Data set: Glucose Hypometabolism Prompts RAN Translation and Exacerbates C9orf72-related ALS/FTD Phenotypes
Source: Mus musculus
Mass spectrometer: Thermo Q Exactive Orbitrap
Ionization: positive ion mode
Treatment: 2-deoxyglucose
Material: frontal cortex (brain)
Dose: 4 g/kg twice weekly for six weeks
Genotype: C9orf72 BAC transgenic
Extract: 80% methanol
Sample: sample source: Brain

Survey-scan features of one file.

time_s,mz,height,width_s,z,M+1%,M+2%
565,235.912,6.5e4,9,-,-,-
565,169.097,5.4e4,40,-,-,-
565,261.143,4.7e4,9,-,-,-
565,229.117,4.1e4,31,-,-,-
565,275.084,3.8e4,5,-,-,-
565,307.146,3.7e4,9,-,-,-
565,308.090,3.6e4,34,-,-,-
565,239.138,3.3e4,30,-,-,-
565,186.112,3.1e4,9,-,-,-
565,120.101,3.1e4,9,-,-,-
566,90.055,4.5e5,25,-,-,-
566,198.112,1.5e5,46,-,-,-
566,155.010,1.1e5,10,-,-,-
566,262.127,1.1e5,7,-,-,-
566,193.143,6.7e4,39,-,-,-
566,276.190,5.4e4,6,-,-,-
566,196.036,5.4e4,6,-,-,-
566,172.036,4.8e4,5,-,-,-
566,191.163,4.0e4,41,-,-,-
566,234.133,3.1e4,38,-,-,-
567,203.138,2.0e5,9,-,-,-
567,198.088,1.8e5,13,-,-,-
567,336.086,1.5e5,6,-,-,-
567,329.128,1.3e5,7,-,-,-
567,170.096,8.7e4,28,-,-,-
567,356.076,8.2e4,13,-,-,-
567,199.180,7.2e4,50,-,-,-
567,384.064,6.3e4,6,-,-,-
567,186.184,6.2e4,45,-,-,-
567,230.139,4.4e4,31,-,-,-
568,176.040,1.3e5,5,-,-,-
568,87.078,1.3e5,5,-,-,-
568,214.090,9.8e4,50,-,-,-
568,110.060,9.5e4,9,-,-,-
568,362.093,7.1e4,5,-,-,-
570,362.082,1.7e5,7,-,-,-
570,210.053,1.5e5,6,-,-,-
570,329.156,4.9e4,5,-,-,-
571,411.160,3.4e5,8,-,-,-
571,296.065,2.7e5,9,-,-,-
